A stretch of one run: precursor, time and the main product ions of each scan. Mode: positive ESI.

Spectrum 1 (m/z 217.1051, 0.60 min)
strong (>30%): 217.106
medium (5-30%): 176.934 194.946 212.952
weak (<5%): 95.044 98.977 102.971 117.005 134.004 140.989 149.014 150.990 168.990 186.930 193.951 194.996 201.127

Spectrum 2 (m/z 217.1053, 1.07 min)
strong (>30%): 217.106
medium (5-30%): 131.002 194.946
weak (<5%): 75.099 78.996 176.924 212.952

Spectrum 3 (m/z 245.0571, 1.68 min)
strong (>30%): 130.005 166.071 245.058
medium (5-30%): 144.024 194.953
weak (<5%): 91.036 136.944 150.985 165.063 190.003

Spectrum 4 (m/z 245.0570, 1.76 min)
strong (>30%): 130.005 166.073 245.057
medium (5-30%): 109.049 144.023 165.064
weak (<5%): 76.000 119.982 149.014 157.992 167.065 168.983 174.990 180.928 191.906 194.947 212.957

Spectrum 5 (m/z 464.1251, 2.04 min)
strong (>30%): 245.057
medium (5-30%): 72.044 109.050 130.006 166.072 242.058 246.060
weak (<5%): 144.022

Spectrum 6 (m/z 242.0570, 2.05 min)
strong (>30%): 72.044
medium (5-30%): 103.925 107.049 118.948 136.958 150.005 154.969 172.978 242.059
weak (<5%): 73.045 79.052 113.986 121.037 131.997 185.038

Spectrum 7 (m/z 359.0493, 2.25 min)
strong (>30%): 149.017 160.051 192.024 233.979 266.006
medium (5-30%): 122.005 150.021 159.044 164.032 174.067 176.003 180.990 191.069 192.077 205.985 224.051 234.984 267.007
weak (<5%): 89.042 119.060 123.013 132.061 137.017 146.070 147.073 158.035 161.053 185.048 190.005 191.017 195.006 206.968 208.029 217.999 309.015

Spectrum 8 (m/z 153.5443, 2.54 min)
strong (>30%): 70.070 72.936 83.976 97.027 98.083 105.047 106.960 108.980 113.988 125.106 129.064 134.957 138.073

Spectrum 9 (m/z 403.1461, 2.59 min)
strong (>30%): 75.026 213.068
medium (5-30%): 116.053 156.046 214.071
weak (<5%): 89.042

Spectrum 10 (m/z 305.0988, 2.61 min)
strong (>30%): 75.026
medium (5-30%): 89.041 113.987 116.053 131.997 150.009 163.040 168.019 210.061
weak (<5%): 76.029 77.021 100.021 101.021 145.029

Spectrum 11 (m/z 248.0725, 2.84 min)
strong (>30%): 248.073
medium (5-30%): 129.028 133.011 149.118 156.955 160.052 161.134 165.024 242.945

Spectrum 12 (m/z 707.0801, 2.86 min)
strong (>30%): 248.048 333.010 365.037
medium (5-30%): 131.059 139.978 214.060 290.004 366.039
weak (<5%): 216.020 249.049 273.044 299.023 334.015 367.035

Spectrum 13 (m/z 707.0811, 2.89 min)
strong (>30%): 248.048 333.010 365.037
medium (5-30%): 131.058 139.979 214.059 290.004 366.039
weak (<5%): 216.021 249.051 273.042 299.024 334.013 367.033

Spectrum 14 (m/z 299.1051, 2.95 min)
strong (>30%): 114.001 160.043 182.116 207.111 267.078
medium (5-30%): 71.989 102.053 132.011 144.067 144.103 186.114 202.090 208.099 268.081 299.107
weak (<5%): 73.028 86.005 87.013 113.979 115.005 139.978 181.064 183.034 183.119 187.114 235.010 243.039

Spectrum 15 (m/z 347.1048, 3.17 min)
strong (>30%): 230.115 255.109 315.078
medium (5-30%): 91.055 124.041 159.011 256.118 316.082 347.106
weak (<5%): 98.972 101.987 122.068 183.078 231.117 243.037 267.022

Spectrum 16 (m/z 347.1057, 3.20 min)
strong (>30%): 230.116 255.109 315.077 347.105
medium (5-30%): 91.053 124.039 136.061 182.025 256.098 269.048 271.769 316.082
weak (<5%): 77.010 156.033 167.025 188.044 273.009 318.022

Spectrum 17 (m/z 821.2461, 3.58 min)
strong (>30%): 142.063 290.107 422.120
medium (5-30%): 143.066 199.052 228.101 229.108 423.123
weak (<5%): 110.034 160.074 230.112 291.110 424.118

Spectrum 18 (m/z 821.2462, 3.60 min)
strong (>30%): 142.063 229.108 290.107 422.120
medium (5-30%): 143.066 199.052 228.100 423.123
weak (<5%): 110.034 160.074 230.112 291.110 424.119

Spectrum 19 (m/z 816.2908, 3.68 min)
strong (>30%): 91.054 138.037 238.090
medium (5-30%): 101.061 123.026 150.038 192.049 206.118 208.134 239.094 400.138
weak (<5%): 73.028 139.040 151.041 164.053 240.088 254.086

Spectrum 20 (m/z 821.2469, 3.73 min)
strong (>30%): 142.063 290.107 422.120
medium (5-30%): 143.067 199.052 228.100 229.108 423.123
weak (<5%): 110.034 160.074 230.111 291.110 424.119

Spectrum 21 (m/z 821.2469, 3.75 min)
strong (>30%): 142.063 290.107 422.120
medium (5-30%): 143.067 199.052 228.100 229.108 423.123
weak (<5%): 110.034 160.074 230.111 291.111 424.119

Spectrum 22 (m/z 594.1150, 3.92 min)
strong (>30%): 160.051 192.077 277.040
medium (5-30%): 85.969 161.055 164.084 165.091 167.052 193.081 195.048 202.008 222.114 245.013 265.953 278.043 309.067 402.095 470.097 487.061 502.126 562.093 594.118
weak (<5%): 123.045 149.017 149.061 159.043 174.066 180.990 190.044 217.073 233.981 234.034 252.071 519.085 530.065 563.096

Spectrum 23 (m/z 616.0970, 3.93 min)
strong (>30%): 214.060 299.022 308.040 331.049 616.103
medium (5-30%): 160.051 192.079 244.095 300.025 309.044 332.051 467.081 499.113 509.040 541.067 584.075
weak (<5%): 167.053 182.033 195.047 202.008 215.063 231.069 256.015 277.045 310.036 326.051 333.034 393.003 424.079 500.115 510.048 524.107 542.069 550.089 552.051 585.077

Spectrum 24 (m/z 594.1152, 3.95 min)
strong (>30%): 160.051 192.077 277.040
medium (5-30%): 85.969 123.044 161.054 164.084 165.091 167.054 195.049 202.007 245.015 265.951 278.044 309.066 487.058 562.092
weak (<5%): 135.080 149.017 149.061 159.042 162.067 174.067 180.989 185.046 190.045 193.079 217.073 222.112 233.979 234.036 246.018 402.094 470.096 502.125 594.118

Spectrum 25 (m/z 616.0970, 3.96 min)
strong (>30%): 214.059 299.024 308.040
medium (5-30%): 160.048 164.084 167.051 192.074 202.008 231.068 244.096 256.020 300.021 301.024 307.035 309.043 310.041 331.048 333.034 467.084 499.113 500.045 509.039 541.073 584.086 585.081
weak (<5%): 123.011 125.008 163.030 168.030 256.233 274.980 307.973 317.016 355.250 393.004 586.083

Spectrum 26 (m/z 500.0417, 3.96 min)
strong (>30%): 231.069 307.032 500.044
medium (5-30%): 186.066 216.000 232.073 242.079 247.973 275.061
weak (<5%): 202.042 308.038

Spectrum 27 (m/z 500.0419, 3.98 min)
strong (>30%): 231.069 307.032 500.044
medium (5-30%): 186.065 216.001 232.074 242.081 247.973 275.060
weak (<5%): 231.025 243.082 308.037

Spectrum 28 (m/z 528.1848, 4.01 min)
strong (>30%): 167.053 195.048 496.160
medium (5-30%): 125.006 135.081 162.068 164.084 168.056 233.005 252.070 454.112 497.162
weak (<5%): 98.024 133.065 149.043 149.060 160.044 161.060 169.051 177.037 196.051

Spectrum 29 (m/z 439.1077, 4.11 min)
strong (>30%): 439.109
medium (5-30%): 167.054 244.094 403.133
weak (<5%): 149.060 162.067 164.083 165.090 186.067 195.048 219.013 244.066 252.069 305.095 310.030 349.083 381.146 404.135 421.370

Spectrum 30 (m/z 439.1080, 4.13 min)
strong (>30%): 439.109
medium (5-30%): 244.095 403.132
weak (<5%): 125.006 135.079 149.060 152.069 163.072 164.083 165.088 167.054 177.035 186.067 195.047 213.059 219.007 305.095 349.082 381.150 404.138

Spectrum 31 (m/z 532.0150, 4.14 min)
strong (>30%): 247.972 307.032 532.015
medium (5-30%): 186.065 242.079 243.083 308.038
weak (<5%): 202.046 231.061 248.975 306.210 306.955 306.998 311.225 424.688 512.499

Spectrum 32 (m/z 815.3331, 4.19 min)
strong (>30%): 186.066 405.148 433.179
medium (5-30%): 213.080 406.151 434.182
weak (<5%): 166.084 187.069 244.096 276.068 407.147 435.180

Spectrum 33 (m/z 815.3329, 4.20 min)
strong (>30%): 186.066 405.148 433.179
medium (5-30%): 213.080 406.151 434.183
weak (<5%): 166.085 187.069 244.096 276.068 407.148 435.181

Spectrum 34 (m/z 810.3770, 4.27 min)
strong (>30%): 102.001 190.090 195.048
medium (5-30%): 73.028 90.037 101.061 120.011 144.048 148.043 164.084 167.054 191.093 252.070 383.166 411.198
weak (<5%): 74.006 116.053 131.016 145.053 149.047 158.117 162.066 163.073 165.090 177.038 196.052 412.195

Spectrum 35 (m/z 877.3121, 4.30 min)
strong (>30%): 495.159
medium (5-30%): 186.066 405.148 496.162
weak (<5%): 406.151 497.160

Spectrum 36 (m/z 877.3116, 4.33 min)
strong (>30%): 495.159
medium (5-30%): 405.147 496.163
weak (<5%): 186.065 406.151 497.160

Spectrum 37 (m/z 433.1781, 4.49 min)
strong (>30%): 186.067 433.181
medium (5-30%): 166.084 211.066 213.080 276.066 415.268
weak (<5%): 74.006 90.037 102.003 103.000 117.053 144.048 155.025 156.996 158.001 166.988 172.996 180.080 180.104 181.027 182.119 187.069 190.017 190.089 198.992 199.099 207.038 212.064 214.090 242.083 244.106 271.137 273.059 275.164 356.897

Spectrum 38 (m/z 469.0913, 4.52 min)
strong (>30%): 186.070 231.070 242.080 307.030 469.093
medium (5-30%): 185.046 232.076 308.037
weak (<5%): 82.942 158.997 187.071 199.095 232.982 238.896 242.032 321.331 363.152 374.805 447.281 451.233

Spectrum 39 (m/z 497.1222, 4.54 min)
strong (>30%): 307.032
medium (5-30%): 186.066 213.080 242.080 308.035 497.123
weak (<5%): 187.069 202.043

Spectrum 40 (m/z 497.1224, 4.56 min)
strong (>30%): 307.032
medium (5-30%): 186.066 213.080 242.079 308.035 497.124
weak (<5%): 187.069 202.042 243.083

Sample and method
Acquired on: maXis
Run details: method: LC-MS/MS, qTOF maXis II HD; run type: standard; material: pesticide standard mix 2
Dataset: Pesticide standards on the qTOF Maxis II HD in positive and negative ionisation mode. Collected for the EU project 3D-Plant2Cells
Tags: Standards, Pesticides
